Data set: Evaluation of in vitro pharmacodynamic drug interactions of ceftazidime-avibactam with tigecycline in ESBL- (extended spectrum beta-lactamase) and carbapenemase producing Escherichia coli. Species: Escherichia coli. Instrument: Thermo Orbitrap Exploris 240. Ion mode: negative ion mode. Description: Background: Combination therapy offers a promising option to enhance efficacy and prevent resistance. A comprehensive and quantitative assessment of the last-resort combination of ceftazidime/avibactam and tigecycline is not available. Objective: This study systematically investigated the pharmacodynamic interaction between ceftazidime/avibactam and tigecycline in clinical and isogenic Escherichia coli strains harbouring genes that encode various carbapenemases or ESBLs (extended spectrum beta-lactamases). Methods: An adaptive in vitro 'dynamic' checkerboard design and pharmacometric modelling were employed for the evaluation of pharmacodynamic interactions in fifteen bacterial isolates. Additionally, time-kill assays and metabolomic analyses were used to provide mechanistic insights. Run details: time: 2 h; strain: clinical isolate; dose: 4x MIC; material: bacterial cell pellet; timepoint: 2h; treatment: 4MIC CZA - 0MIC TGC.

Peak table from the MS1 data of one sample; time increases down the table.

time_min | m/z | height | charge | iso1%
13.72 | 179.0383 | 1.8e5 | - | -
13.79 | 73.0295 | 4.5e5 | - | -
13.80 | 61.0182 | 1.9e6 | - | -
13.83 | 146.9661 | 8.9e5 | - | -
13.83 | 119.9471 | 7.0e4 | - | -
13.84 | 61.0181 | 2.0e6 | - | -
13.84 | 141.0171 | 1.8e6 | - | -
13.87 | 61.0182 | 1.9e6 | - | -
13.90 | 318.1308 | 1.8e5 | 1 | 13
13.93 | 83.0251 | 5.0e5 | - | -
13.93 | 89.0245 | 3.7e5 | - | -
13.93 | 106.0412 | 2.0e5 | - | -
13.94 | 60.0173 | 2.4e6 | 1 | 2
13.96 | 116.9287 | 6.0e5 | - | -
13.97 | 61.0181 | 2.0e6 | - | -
13.97 | 278.0006 | 2.2e5 | - | -
13.98 | 194.9060 | 2.1e6 | - | -
13.98 | 165.0195 | 2.8e5 | - | -
13.98 | 235.9537 | 2.6e5 | - | -
13.98 | 449.1060 | 1.4e5 | 1 | 14
13.98 | 191.0199 | 7.9e4 | - | -
13.99 | 411.1503 | 4.7e5 | 1 | 18
13.99 | 427.1240 | 2.2e5 | 1 | 18
13.99 | 433.1320 | 1.1e5 | 1 | 19
13.99 | 247.9901 | 8.1e4 | - | -
14.06 | 155.0019 | 6.9e5 | - | -
14.07 | 83.0251 | 5.2e5 | - | -
14.07 | 156.9910 | 3.6e5 | - | -
14.07 | 106.0412 | 2.7e5 | - | -
14.09 | 141.0170 | 1.7e6 | - | -
14.14 | 61.0181 | 2.0e6 | - | -
14.16 | 61.0181 | 1.9e6 | - | -
14.19 | 172.9583 | 4.1e5 | - | -
14.21 | 156.9910 | 3.8e5 | - | -
14.23 | 141.0171 | 1.7e6 | - | -
14.23 | 180.9237 | 6.9e4 | - | -
14.24 | 119.9471 | 7.3e4 | - | -
14.25 | 89.0245 | 3.6e5 | - | -
14.28 | 89.0245 | 3.9e5 | - | -
14.29 | 73.0295 | 4.9e5 | - | -
14.31 | 146.9661 | 8.8e5 | - | -
14.31 | 61.0181 | 2.0e6 | - | -
14.33 | 106.0412 | 3.2e5 | - | -
14.34 | 346.0272 | 6.9e4 | - | -
14.37 | 179.1247 | 1.8e6 | - | -
14.37 | 173.1046 | 3.3e5 | - | -
14.37 | 178.1214 | 8.6e4 | - | -
14.38 | 261.1277 | 1.6e5 | - | -
14.38 | 136.0995 | 1.1e5 | - | -
14.38 | 237.0833 | 7.4e4 | - | -
14.41 | 61.0181 | 2.0e6 | - | -
14.41 | 179.0383 | 1.9e5 | - | -
14.44 | 146.9661 | 9.6e5 | - | -
14.47 | 61.0181 | 1.9e6 | - | -
14.47 | 134.8948 | 3.3e5 | - | -
14.50 | 61.0182 | 1.9e6 | - | -
14.56 | 141.0171 | 1.6e6 | - | -
14.57 | 73.0295 | 4.6e5 | - | -
14.58 | 61.0181 | 1.9e6 | - | -
14.61 | 61.0182 | 1.9e6 | - | -
14.62 | 89.0245 | 3.8e5 | - | -
14.62 | 156.9910 | 3.6e5 | - | -
14.65 | 141.0171 | 1.6e6 | - | -
14.65 | 116.9287 | 5.0e5 | - | -
14.66 | 73.0296 | 4.3e5 | - | -
14.66 | 134.8948 | 3.1e5 | - | -
14.69 | 61.0205 | 6.3e4 | - | -
14.71 | 155.0019 | 7.3e5 | - | -
14.72 | 106.0412 | 3.8e5 | - | -
14.72 | 65.0146 | 2.8e5 | - | -
14.74 | 146.9661 | 8.9e5 | - | -
14.75 | 209.0771 | 6.1e4 | - | -
14.76 | 151.1185 | 5.4e5 | - | -
14.76 | 73.0295 | 4.7e5 | - | -
14.77 | 61.0182 | 1.8e6 | - | -
14.80 | 233.1216 | 1.1e5 | - | -
14.81 | 61.0182 | 1.9e6 | - | -
14.81 | 73.0295 | 4.6e5 | - | -
14.83 | 61.0181 | 1.9e6 | - | -
14.86 | 60.0173 | 2.4e6 | 1 | 2
14.88 | 141.0171 | 1.6e6 | - | -
14.89 | 60.0173 | 2.4e6 | 1 | 2
14.89 | 73.0296 | 4.4e5 | - | -
14.91 | 61.0182 | 1.9e6 | - | -
14.95 | 60.0174 | 9.6e4 | - | -
14.96 | 116.9287 | 5.3e5 | - | -
14.96 | 106.0412 | 3.0e5 | - | -
14.96 | 65.0146 | 3.0e5 | - | -
14.96 | 91.0302 | 1.1e5 | - | -
14.97 | 73.0296 | 4.6e5 | - | -
14.99 | 141.0171 | 1.6e6 | - | -
14.99 | 146.9661 | 7.8e5 | - | -
15.06 | 61.0182 | 1.8e6 | - | -
15.06 | 141.0171 | 1.5e6 | - | -
15.06 | 134.8948 | 2.9e5 | - | -
15.10 | 106.0412 | 1.9e5 | - | -
15.11 | 89.0245 | 3.7e5 | - | -
15.12 | 61.0182 | 1.9e6 | - | -
15.15 | 61.0182 | 1.9e6 | - | -
15.16 | 141.0171 | 1.5e6 | - | -
